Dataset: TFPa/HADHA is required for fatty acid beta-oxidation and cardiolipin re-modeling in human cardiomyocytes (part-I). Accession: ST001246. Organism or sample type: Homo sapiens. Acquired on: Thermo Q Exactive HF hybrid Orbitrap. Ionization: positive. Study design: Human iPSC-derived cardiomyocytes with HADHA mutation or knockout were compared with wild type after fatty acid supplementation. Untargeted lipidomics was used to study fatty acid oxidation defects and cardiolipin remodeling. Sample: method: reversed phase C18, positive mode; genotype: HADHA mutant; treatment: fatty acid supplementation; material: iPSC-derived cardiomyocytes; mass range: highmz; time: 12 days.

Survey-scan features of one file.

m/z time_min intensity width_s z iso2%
1538.6065 6.25 8.3e4 5 1 110
1600.2377 6.25 8.2e4 2 - -
1581.2391 6.25 7.2e4 2 - -
1637.2276 6.25 6.5e4 5 - -
1557.1427 6.26 4.4e5 4 - -
1602.1850 6.26 2.2e5 4 1 -
1572.1263 6.26 2.1e5 4 - -
1207.9960 6.26 1.7e5 3 1 -
1605.2507 6.26 1.3e5 4 1 60
1618.1979 6.26 1.1e5 4 - -
1955.4346 6.26 1.1e5 4 1 76
1555.1741 6.26 1.1e5 2 - -
1942.9153 6.26 1.1e5 12 - -
1549.6383 6.26 9.7e4 3 1 56
1546.6233 6.26 9.0e4 2 1 -
1552.6326 6.26 9.0e4 3 - -
1611.2706 6.26 8.8e4 3 - -
1945.9263 6.26 8.3e4 4 2 -
1961.9345 6.26 7.9e4 2 - -
1953.4195 6.26 7.5e4 4 - -
1953.9216 6.26 7.2e4 3 1 -
1554.6234 6.26 7.0e4 2 1 -
1963.9385 6.26 6.9e4 3 1 104
1565.6526 6.26 6.8e4 3 - -
1630.9764 6.26 6.0e4 3 1 -
1662.2375 6.26 5.3e4 2 1 -
1577.6445 6.26 5.0e4 2 1 -
1971.9358 6.26 4.7e4 3 1 -
1559.6281 6.27 6.6e4 2 1 76
1963.4342 6.27 6.2e4 3 1 -
1557.6331 6.27 6.0e4 2 - -
1612.1271 6.27 5.7e4 2 1 90
1584.6397 6.27 5.3e4 2 - -
1572.6318 6.27 4.9e4 3 - -
1569.6487 6.27 4.5e4 2 1 -
1579.1126 6.28 7.0e4 2 - -
1593.0936 6.28 6.7e4 3 - -
1387.8684 6.28 6.5e4 4 - -
1974.9298 6.28 4.8e4 2 - -
1633.2564 6.28 4.3e4 3 1 -
1207.0540 6.28 1.2e5 4 - -
1620.1116 6.28 5.0e4 3 - -
1385.8648 6.30 1.7e5 5 1 -
1624.1722 6.30 1.1e5 5 - -
1273.8522 6.30 8.8e4 4 1 35
1596.1259 6.30 8.7e4 5 - -
1592.1004 6.30 6.7e4 3 - -
1827.7697 6.30 6.5e4 1 1 78
1316.8531 6.30 5.8e4 4 - -
1209.7305 6.30 4.7e4 3 - -
1839.7655 6.30 4.6e4 3 1 103
1234.0102 6.30 1.9e5 2 1 36
1233.0705 6.30 1.4e5 1 1 -
1578.2095 6.30 1.2e5 2 - -
1580.1229 6.30 6.6e4 4 - -
1596.2538 6.30 6.3e4 1 - -
1441.9779 6.30 5.9e4 4 2 -
1208.0641 6.30 5.8e4 4 - -
1626.2194 6.30 5.8e4 4 - -
1387.1081 6.30 5.7e4 2 1 -
1546.1299 6.30 5.6e4 1 1 -
1588.1319 6.30 5.5e4 1 - -
1433.4792 6.30 5.2e4 1 1 -
1444.4858 6.30 5.2e4 4 - -
1437.4793 6.30 5.2e4 2 - -
1831.2680 6.30 5.1e4 5 - -
1628.2320 6.30 5.0e4 1 - -
1621.1288 6.30 5.0e4 3 - -
1909.7533 6.30 5.0e4 2 2 -
1623.1504 6.30 4.8e4 4 - -
1843.7699 6.30 4.8e4 4 - -
1810.2738 6.30 4.7e4 2 - -
1817.2723 6.30 4.6e4 1 1 -
1439.9740 6.30 4.6e4 3 2 -
1851.7703 6.30 4.4e4 3 - -
1700.6030 6.31 6.4e4 3 - -
1367.7682 6.31 6.3e4 2 1 -
1431.9918 6.31 5.5e4 4 - -
1428.9736 6.31 5.5e4 2 2 -
1601.2038 6.31 5.5e4 4 - -
1683.1026 6.31 5.4e4 2 - -
1309.8099 6.31 7.0e5 3 - -
1570.2302 6.31 8.3e4 2 - -
1690.1104 6.31 8.1e4 3 - -
1687.1113 6.31 8.0e4 3 - -
1422.9894 6.31 5.9e4 4 - -
1319.7641 6.31 5.6e4 4 - -
1685.1096 6.31 5.4e4 2 - -
1672.1015 6.31 4.7e4 2 - -
1656.1332 6.31 4.4e4 3 - -
1674.6243 6.31 4.4e4 2 2 -
1816.7720 6.31 4.4e4 4 - -
1667.1257 6.31 7.9e4 3 1 -
1298.8196 6.31 7.3e4 2 2 -
1674.1184 6.31 5.7e4 2 1 72
1260.0339 6.32 2.2e5 3 1 39
1413.1253 6.32 1.0e5 3 1 -
1842.7711 6.32 5.2e4 4 - -
1685.6137 6.32 5.1e4 3 1 96
1310.8145 6.32 5.3e5 3 1 -
1290.8369 6.32 5.3e5 4 - -
1303.7955 6.32 1.8e5 3 1 42
1678.1229 6.32 1.1e5 3 1 41
1689.6138 6.32 1.0e5 3 1 -
1522.2310 6.32 8.3e4 1 - -
1441.4798 6.32 6.2e4 3 - -
1701.1063 6.32 6.0e4 2 - -
1443.4866 6.32 5.8e4 4 - -
1843.2727 6.32 5.3e4 4 - -
1699.6095 6.32 5.2e4 2 2 -
1320.7671 6.32 5.1e4 2 - -
1688.1082 6.32 5.0e4 3 2 -
1423.4877 6.32 4.9e4 4 - -
1418.9902 6.32 4.9e4 4 1 -
1855.2816 6.32 4.8e4 4 1 70
1353.9533 6.32 4.4e4 2 - -
1666.6227 6.32 6.1e4 3 1 50
1454.9815 6.32 5.8e4 4 - -
1830.2763 6.32 5.1e4 5 - -
1691.1175 6.32 4.4e4 3 - -
1451.4734 6.32 4.4e4 3 - -
1820.2838 6.33 6.6e4 4 - -
1389.1257 6.33 2.7e5 3 1 41
1689.1151 6.33 9.9e4 3 - -
1445.9787 6.33 8.1e4 3 2 -
1834.2829 6.33 8.0e4 4 - -
1832.2783 6.33 8.0e4 3 2 -
1430.9912 6.33 8.0e4 4 2 -
1517.1693 6.33 7.9e4 5 - -
1677.6189 6.33 7.5e4 4 1 -
1844.7733 6.33 7.0e4 4 1 -
1419.4990 6.33 7.0e4 2 - -
1686.1140 6.33 6.9e4 3 - -
1443.9840 6.33 6.3e4 4 - -
1453.9764 6.33 6.0e4 3 2 -
1620.1297 6.33 5.9e4 3 - -
1433.9802 6.33 5.4e4 3 - -
1440.9751 6.33 5.3e4 3 - -
1830.7638 6.33 5.2e4 4 1 -
1854.7575 6.33 5.1e4 4 1 -
1415.1315 6.33 5.0e4 3 - -
1675.6244 6.33 5.0e4 2 - -
1808.2852 6.33 4.7e4 2 2 -
1899.2682 6.33 4.5e4 2 - -
1828.2888 6.33 4.4e4 2 1 -
1841.7526 6.33 4.4e4 2 2 -
1250.8445 6.33 8.8e4 4 - -
1432.4903 6.33 4.6e4 4 2 -
1847.2707 6.34 5.6e4 5 2 -
1496.2376 6.34 5.0e5 3 1 46
1520.2264 6.34 3.1e5 4 1 -
1614.2740 6.34 1.8e5 4 1 31
1601.1651 6.34 1.6e5 7 - -
1836.2773 6.34 1.4e5 2 1 41
1505.2025 6.34 1.3e5 4 1 -
1836.7772 6.34 1.3e5 3 1 -
1494.1863 6.34 1.2e5 3 1 -
1434.9900 6.34 9.7e4 3 2 -
1821.2860 6.34 8.4e4 3 1 64
1618.2140 6.34 8.4e4 5 - -
1820.7760 6.34 8.4e4 4 1 102
1589.1579 6.34 8.1e4 6 - -
1639.2710 6.34 6.7e4 3 1 -
1844.2738 6.34 6.4e4 4 - -
1835.2781 6.34 6.3e4 3 - -
1846.7651 6.34 5.3e4 5 1 81
1562.6620 6.34 5.1e4 3 1 -
1608.6792 6.34 5.0e4 4 2 -
1482.1618 6.34 4.9e4 1 - -
1270.8614 6.34 4.5e4 4 - -
1811.2854 6.34 4.4e4 5 1 -
1588.2681 6.35 5.2e5 3 1 58
1598.1360 6.35 3.0e5 4 - -
1543.1856 6.35 2.0e5 5 1 -
1612.2524 6.35 1.8e5 2 - -
1532.2159 6.35 1.6e5 3 - -
1590.6482 6.35 1.1e5 5 - -
1814.7908 6.35 9.3e4 3 1 -
1814.2893 6.35 9.2e4 3 1 -
1812.7794 6.35 7.5e4 4 - -
1574.6531 6.35 7.4e4 3 1 -
1834.7758 6.35 6.5e4 5 1 -
1992.9337 6.35 5.8e4 1 - -
1996.9298 6.35 5.2e4 3 2 -
1634.2091 6.35 5.1e4 4 1 -
1596.6824 6.35 5.0e4 3 - -
1666.1989 6.35 4.6e4 3 - -
1941.9605 6.35 4.4e4 2 - -
1566.6633 6.36 1.9e5 4 2 -
1602.1928 6.36 1.6e5 3 1 -
1978.9414 6.36 1.4e5 5 - -
1577.6523 6.36 1.1e5 6 - -
1625.1797 6.36 1.1e5 6 - -
1824.7797 6.36 1.0e5 3 2 -
1636.2304 6.36 9.1e4 3 1 -
1988.4467 6.36 8.5e4 3 2 -
1586.6392 6.36 6.7e4 3 - -
1810.7882 6.36 6.3e4 5 1 -
1455.0770 6.36 5.8e4 4 1 -
1593.2691 6.36 5.1e4 3 - -
